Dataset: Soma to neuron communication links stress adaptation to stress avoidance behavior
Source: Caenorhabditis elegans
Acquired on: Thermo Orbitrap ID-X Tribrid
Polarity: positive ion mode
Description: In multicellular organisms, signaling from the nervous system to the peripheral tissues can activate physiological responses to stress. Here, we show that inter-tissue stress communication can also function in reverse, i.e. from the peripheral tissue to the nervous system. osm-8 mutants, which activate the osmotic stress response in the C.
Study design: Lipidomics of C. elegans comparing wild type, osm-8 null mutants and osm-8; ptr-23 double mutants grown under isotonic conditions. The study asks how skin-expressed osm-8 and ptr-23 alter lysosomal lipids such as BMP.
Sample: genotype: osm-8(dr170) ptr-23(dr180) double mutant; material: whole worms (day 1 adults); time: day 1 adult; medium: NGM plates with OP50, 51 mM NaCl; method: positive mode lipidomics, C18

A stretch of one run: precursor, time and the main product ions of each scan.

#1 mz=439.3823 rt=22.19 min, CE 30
- above 50% of base peak: 59.4212,70.5417,72.8743,78.4313,89.0591,125.9482,151.5642,335.5266

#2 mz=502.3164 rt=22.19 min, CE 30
- above 50% of base peak: 88.1119
- 10-50%: 68.4894,126.8835,199.7102,203.3486

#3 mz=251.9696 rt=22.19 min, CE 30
- above 50% of base peak: 102.1277
- 10-50%: 52.3463,59.8367,76.2225,88.1117,152.4684,177.7526

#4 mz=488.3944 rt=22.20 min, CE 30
- above 50% of base peak: 58.5137,88.1121,127.7160,290.7987

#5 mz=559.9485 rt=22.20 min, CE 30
- above 50% of base peak: 525.8998,543.9089
- 10-50%: 110.4996,133.2516,150.5682,166.7005,236.3329,237.7161,460.4215

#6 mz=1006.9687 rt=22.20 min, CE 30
- above 50% of base peak: 133.4279,154.6282,915.5724

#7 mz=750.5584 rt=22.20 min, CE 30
- above 50% of base peak: 88.1119
- below 10%: 152.6926,210.5543,223.5497,648.8569,727.3116

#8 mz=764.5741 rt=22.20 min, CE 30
- above 50% of base peak: 102.1275
- below 10%: 97.9186,130.0041,289.7142,347.9603,383.6509

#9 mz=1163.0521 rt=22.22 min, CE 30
- above 50% of base peak: 376.7674,541.3959,680.6583,740.6147,889.7853

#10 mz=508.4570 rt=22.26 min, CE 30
- above 50% of base peak: 88.1120
- 10-50%: 102.1270,118.1229,147.8815,147.9556,380.9426

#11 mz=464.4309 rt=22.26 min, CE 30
- above 50% of base peak: 74.0963
- 10-50%: 88.1121
- below 10%: 59.6678,74.2348,295.2240

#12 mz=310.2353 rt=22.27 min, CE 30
- above 50% of base peak: 73.2655,82.6621,159.4856,277.4771,310.2381

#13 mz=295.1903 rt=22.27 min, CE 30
- above 50% of base peak: 60.3564,74.2435,77.7815,111.5009

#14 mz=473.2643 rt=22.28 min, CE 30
- above 50% of base peak: 59.0603
- 10-50%: 57.4111,81.3609,318.2309,432.1724

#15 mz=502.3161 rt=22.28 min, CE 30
- above 50% of base peak: 88.1118
- 10-50%: 98.0165,102.1275,264.8725

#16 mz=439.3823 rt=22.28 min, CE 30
- above 50% of base peak: 89.0594,130.0170,374.8774
- 10-50%: 303.9690

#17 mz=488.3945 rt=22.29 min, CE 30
- above 50% of base peak: 88.1114,182.2186,388.1198,402.7020,418.4953

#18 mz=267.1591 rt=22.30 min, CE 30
- above 50% of base peak: 68.7157,102.1275,129.2968

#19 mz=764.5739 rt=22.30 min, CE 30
- above 50% of base peak: 102.1275
- below 10%: 86.7010,114.2976,296.3784,460.6073,555.8092

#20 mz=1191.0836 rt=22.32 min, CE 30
- above 50% of base peak: 148.1935,196.8475

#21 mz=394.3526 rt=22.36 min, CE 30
- above 50% of base peak: 88.1117,101.8890,155.0509,185.0903,187.2176

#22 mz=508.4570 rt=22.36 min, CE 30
- above 50% of base peak: 88.1119
- 10-50%: 58.9297,83.0425,213.9257,228.7586

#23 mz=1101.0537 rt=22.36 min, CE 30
- above 50% of base peak: 142.6532,207.8023,388.5990,543.0412

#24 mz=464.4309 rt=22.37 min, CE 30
- above 50% of base peak: 74.0963
- 10-50%: 88.1119
- below 10%: 239.6770,324.7567

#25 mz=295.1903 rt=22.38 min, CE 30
- above 50% of base peak: 60.4659,77.4555,147.8559

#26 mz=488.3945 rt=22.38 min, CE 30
- above 50% of base peak: 70.0920,74.0962,249.0969,303.0800,381.3506,456.2950

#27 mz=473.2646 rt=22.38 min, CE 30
- above 50% of base peak: 59.0604
- 10-50%: 50.5191,51.0926,51.2020,53.6242,97.7328,139.4739,161.6665,172.8166,220.9909

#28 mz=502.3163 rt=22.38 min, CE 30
- above 50% of base peak: 88.1117
- 10-50%: 119.0835,154.8380,357.6544

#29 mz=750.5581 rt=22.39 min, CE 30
- above 50% of base peak: 88.1120

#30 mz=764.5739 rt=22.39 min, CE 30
- above 50% of base peak: 102.1275
- below 10%: 89.0393,109.9040,214.9919

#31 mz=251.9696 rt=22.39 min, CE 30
- above 50% of base peak: 102.1273
- 10-50%: 57.8464,63.8338,67.0237,76.6202,100.1989,107.7818,247.6200

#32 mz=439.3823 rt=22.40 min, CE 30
- above 50% of base peak: 51.1240,52.7862,73.7648,119.7554,134.0895,239.1496

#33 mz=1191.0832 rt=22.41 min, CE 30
- above 50% of base peak: 395.8517,751.9922,889.7913,917.8130

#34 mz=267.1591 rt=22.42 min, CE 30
- above 50% of base peak: 105.9118,185.1961,223.0864,248.9184

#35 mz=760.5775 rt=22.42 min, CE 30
- above 50% of base peak: 89.0596,133.0862,184.0736,586.5710
- 10-50%: 227.8424

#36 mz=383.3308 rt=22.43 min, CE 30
- above 50% of base peak: 383.3330
- 10-50%: 62.1438,87.9666,89.4937,100.0285,108.5818

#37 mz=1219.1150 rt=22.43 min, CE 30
- above 50% of base peak: 144.3039,693.3644

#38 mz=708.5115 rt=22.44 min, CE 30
- above 50% of base peak: 495.2663,551.3301,607.3937
- 10-50%: 260.2970,380.6768

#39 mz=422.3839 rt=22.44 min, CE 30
- above 50% of base peak: 61.5802,180.8956

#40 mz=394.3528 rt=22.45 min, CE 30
- above 50% of base peak: 109.9489,170.9337,318.9340

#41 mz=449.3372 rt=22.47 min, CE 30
- above 50% of base peak: 59.0602
- 10-50%: 333.3886
- below 10%: 72.0435,398.3494

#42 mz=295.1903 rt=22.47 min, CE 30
- above 50% of base peak: 102.0408,105.9220,136.8040,159.3763,163.1398,182.7382

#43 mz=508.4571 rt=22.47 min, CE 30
- above 50% of base peak: 88.1121
- 10-50%: 108.1930,353.5413

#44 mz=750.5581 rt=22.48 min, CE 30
- above 50% of base peak: 88.1120

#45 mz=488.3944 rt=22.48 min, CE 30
- above 50% of base peak: 74.0963,127.0261,287.8907,320.9875,449.4083

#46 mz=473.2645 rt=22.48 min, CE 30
- above 50% of base peak: 59.0604
- 10-50%: 54.5162,210.1329,299.7191

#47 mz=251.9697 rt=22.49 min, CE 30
- above 50% of base peak: 102.1274
- 10-50%: 54.7794,88.1117,100.8888,165.4930

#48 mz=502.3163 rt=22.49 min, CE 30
- above 50% of base peak: 88.1118
- 10-50%: 69.2069,84.5289,357.0638

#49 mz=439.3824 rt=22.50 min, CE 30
- above 50% of base peak: 89.0596,102.1276,311.6857,322.3608,365.8877

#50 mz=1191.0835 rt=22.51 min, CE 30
- above 50% of base peak: 273.2296,275.8672,373.0153,593.6844,699.2274,782.3333,914.6417,1029.9130

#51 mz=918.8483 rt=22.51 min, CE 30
- above 50% of base peak: 108.5059,132.8018,151.3275,270.8519

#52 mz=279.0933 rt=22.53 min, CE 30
- above 50% of base peak: 149.0231
- 10-50%: 279.0943
- below 10%: 57.0698,118.1514,203.9054

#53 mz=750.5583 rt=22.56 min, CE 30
- above 50% of base peak: 88.1120

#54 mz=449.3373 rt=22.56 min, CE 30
- above 50% of base peak: 59.0603
- 10-50%: 66.6412,68.8869,89.2322,100.7004,122.4742,161.0825

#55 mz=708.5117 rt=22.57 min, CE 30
- above 50% of base peak: 495.2621,551.3318,607.3872
- 10-50%: 99.9528,145.0872,611.7257

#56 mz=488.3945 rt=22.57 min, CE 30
- above 50% of base peak: 88.1118,107.0859,331.3981,347.1808,370.4048

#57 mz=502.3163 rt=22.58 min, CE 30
- above 50% of base peak: 88.1119
- 10-50%: 76.9151,124.8823,176.9537,461.7975,468.1393

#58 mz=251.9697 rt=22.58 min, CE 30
- above 50% of base peak: 102.1273
- 10-50%: 71.9836,73.3764,100.3629,169.2540,234.4265,246.6668

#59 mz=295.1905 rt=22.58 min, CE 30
- above 50% of base peak: 64.8972,81.9746,110.9742,125.9602,126.1707

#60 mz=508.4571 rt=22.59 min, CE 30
- above 50% of base peak: 88.1119
- 10-50%: 117.9441,141.1259,431.9969,460.5237

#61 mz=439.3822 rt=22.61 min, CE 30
- above 50% of base peak: 52.1211,64.1512,89.0596,110.5908,158.9514,212.4680

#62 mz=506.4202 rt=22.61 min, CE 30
- above 50% of base peak: 79.2720,88.1121,100.8678,115.7055
- 10-50%: 62.8701,90.7089,183.9563

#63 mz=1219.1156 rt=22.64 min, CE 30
- above 50% of base peak: 325.2294,400.4674,578.5127,714.4517

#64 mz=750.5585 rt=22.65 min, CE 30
- above 50% of base peak: 88.1120

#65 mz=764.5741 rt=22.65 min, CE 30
- above 50% of base peak: 102.1275
- below 10%: 206.2499,234.1468,237.3006,442.4791,495.3496,529.4381,552.7420

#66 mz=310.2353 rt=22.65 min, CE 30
- above 50% of base peak: 53.8859,61.2836,78.7155,89.2738,106.2844,310.2376

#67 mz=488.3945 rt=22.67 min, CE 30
- above 50% of base peak: 53.8439,57.3752,73.8167,77.2607,162.1798

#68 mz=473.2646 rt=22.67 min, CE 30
- above 50% of base peak: 59.0603
- 10-50%: 80.1093,194.7983

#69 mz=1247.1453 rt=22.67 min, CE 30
- above 50% of base peak: 136.9573,399.9057,475.4431,1073.3301

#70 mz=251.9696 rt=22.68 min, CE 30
- above 50% of base peak: 102.1275
- 10-50%: 63.9218,87.0898,136.8889

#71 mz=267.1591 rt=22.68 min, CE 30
- above 50% of base peak: 75.4959,102.1280,114.5603,129.8157,152.8910,161.6351

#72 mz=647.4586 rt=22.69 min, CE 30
- above 50% of base peak: 647.4548
- 10-50%: 104.8685,235.2213

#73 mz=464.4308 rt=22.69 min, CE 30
- above 50% of base peak: 74.0963
- 10-50%: 88.1118
- below 10%: 150.6726,195.5024,245.8269,323.4629

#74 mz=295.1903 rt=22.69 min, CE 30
- above 50% of base peak: 50.6940,50.8694,56.7485,98.1381,121.8900,159.2488,161.5599
